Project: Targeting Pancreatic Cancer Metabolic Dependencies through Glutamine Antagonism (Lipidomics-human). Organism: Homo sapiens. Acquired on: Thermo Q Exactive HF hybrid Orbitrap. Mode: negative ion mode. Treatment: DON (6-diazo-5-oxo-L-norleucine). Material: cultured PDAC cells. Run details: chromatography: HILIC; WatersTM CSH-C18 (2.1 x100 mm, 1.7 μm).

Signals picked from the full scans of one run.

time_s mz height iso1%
212 108.019 2.9e4 -
212 146.072 2.0e4 -
214 106.020 6.4e4 -
214 107.015 3.0e4 -
214 121.495 2.5e4 -
215 106.059 5.9e4 -
215 144.056 2.0e4 -
216 150.034 8.3e4 -
216 114.935 7.9e4 -
216 169.097 5.5e4 -
216 151.039 3.9e4 -
216 162.959 3.3e4 -
216 234.076 3.0e4 -
218 105.935 1.2e5 -
218 151.996 7.6e4 -
218 154.946 4.3e4 -
218 94.996 3.9e4 -
218 178.053 2.1e4 -
219 156.942 4.3e4 -
219 91.037 3.4e4 -
219 146.024 3.0e4 -
219 131.070 2.5e4 -
219 194.905 2.1e4 -
219 77.732 2.0e4 -
219 485.967 1.9e4 -
220 77.766 2.7e4 -
220 121.493 2.5e4 -
222 162.959 4.6e4 -
222 91.005 3.6e4 -
222 107.933 2.8e4 -
222 77.733 2.3e4 -
223 166.978 5.4e4 -
223 92.020 3.9e4 -
223 93.017 2.7e4 -
223 371.058 2.1e4 -
224 157.123 3.7e4 -
224 173.994 1.9e4 -
226 171.067 5.5e4 -
226 136.050 3.3e4 -
227 170.996 3.1e4 -
227 91.005 2.8e4 -
230 165.940 7.1e4 -
230 122.966 3.3e4 -
231 154.946 4.6e4 -
231 94.996 3.1e4 -
232 94.963 3.7e4 -
234 159.067 6.2e4 -
234 147.067 5.5e4 -
234 107.015 4.0e4 -
234 213.088 4.0e4 -
234 134.035 3.9e4 -
234 175.061 3.8e4 -
234 177.078 3.6e4 -
234 198.077 3.5e4 -
234 95.024 3.0e4 -
234 216.088 2.8e4 -
234 146.072 2.7e4 -
234 108.039 2.4e4 -
234 173.083 2.1e4 -
235 249.087 7.6e4 -
235 157.051 5.1e4 -
236 204.123 3.9e4 -
236 101.059 2.9e4 -
238 125.899 4.6e4 -
239 121.513 2.3e4 -
241 118.040 1.1e5 -
241 106.020 8.7e4 -
241 110.035 7.4e4 -
241 136.050 7.0e4 -
241 81.045 6.9e4 -
241 122.035 4.7e4 -
241 147.066 4.6e4 -
241 150.066 4.0e4 -
241 108.038 2.9e4 -
241 172.062 2.5e4 -
241 173.082 2.1e4 -
242 353.048 1.1e5 18
242 152.038 6.4e4 -
242 177.077 2.5e4 -
242 132.048 2.1e4 -
243 94.996 3.5e4 -
245 132.866 4.1e4 -
246 147.067 4.8e4 -
246 94.963 3.3e4 -
246 124.050 3.1e4 -
246 77.765 1.9e4 -
247 162.067 2.4e4 -
247 185.082 2.0e4 -
249 106.059 7.5e4 -
249 116.933 4.9e4 -
249 159.066 4.4e4 -
249 107.055 3.6e4 -
249 175.062 3.2e4 -
249 134.864 2.7e4 -
249 132.047 2.0e4 -
252 108.038 2.4e4 -
252 204.124 2.3e4 -
252 121.513 2.2e4 -
253 121.028 1.1e5 -
254 106.020 7.2e4 -
254 134.046 2.1e4 -
256 114.935 8.0e4 -
256 164.899 3.5e4 -
257 162.902 1.0e5 -
257 190.054 9.6e4 -
258 94.963 3.1e4 -
258 189.078 2.3e4 -
260 106.060 6.0e4 -
260 106.021 5.0e4 -
260 150.001 3.8e4 -
260 94.996 3.5e4 -
260 107.055 3.0e4 -
260 107.016 2.4e4 -
260 121.471 2.1e4 -
261 82.029 2.7e4 -
261 170.996 2.7e4 -
262 136.050 6.9e4 -
262 156.942 4.8e4 -
262 121.514 2.2e4 -
264 106.020 7.1e4 -
264 106.059 6.4e4 -
264 114.935 4.9e4 -
264 107.015 3.3e4 -
264 107.055 3.0e4 -
264 172.062 2.9e4 -
265 125.034 6.0e4 -
265 94.996 3.3e4 -
265 241.082 2.4e4 -
268 121.040 2.2e4 -
268 121.467 2.1e4 -
268 121.511 2.0e4 -
269 198.078 2.0e4 -
271 121.028 5.9e4 -
271 94.963 3.8e4 -
271 82.029 2.2e4 -
272 156.942 4.9e4 -
272 194.905 2.8e4 -
272 165.077 2.8e4 -
272 121.515 2.6e4 -
272 198.953 2.3e4 -
272 204.912 2.1e4 -
273 106.020 6.5e4 -
276 165.077 3.1e4 -
276 170.996 2.9e4 -
276 121.516 2.1e4 -
277 121.472 2.5e4 -
279 121.028 3.1e4 -
280 94.963 3.6e4 -
280 165.078 3.5e4 -
280 108.019 3.2e4 -
280 190.073 2.2e4 -
283 121.470 2.2e4 -
284 105.045 9.8e4 -
284 106.020 7.6e4 -
284 148.050 7.4e4 -
284 186.078 7.3e4 -
284 122.035 6.2e4 -
284 150.066 4.5e4 -
284 134.035 4.4e4 -
284 189.077 3.5e4 -
284 177.077 3.1e4 -
284 175.062 3.1e4 -
284 96.055 3.0e4 -
284 108.019 2.1e4 -
286 162.066 3.1e4 -
286 121.516 2.1e4 -
287 169.097 5.0e4 -
287 94.963 3.8e4 -
290 106.059 6.2e4 -
290 188.939 5.1e4 -
291 125.899 4.5e4 -
291 170.996 3.5e4 -
292 94.963 3.7e4 -
294 169.097 4.8e4 -
296 90.009 1.2e5 -
296 106.060 9.5e4 -
296 159.067 8.4e4 -
296 148.051 7.8e4 -
296 147.066 7.3e4 -
296 175.062 5.3e4 -
296 107.055 4.6e4 -
296 144.055 3.7e4 -
296 177.078 3.4e4 -
296 172.062 3.3e4 -
296 225.088 3.1e4 -
296 124.051 3.0e4 -
296 190.073 2.7e4 -
296 89.013 2.7e4 -
296 202.072 2.6e4 -
296 116.024 2.5e4 -
296 210.077 2.4e4 -
296 187.062 2.3e4 -
296 200.093 2.3e4 -
296 149.046 2.0e4 -
296 184.063 2.0e4 -
296 161.083 2.0e4 -
296 77.767 2.0e4 -
298 106.059 4.2e4 -
298 107.015 3.1e4 -
298 108.039 2.1e4 -
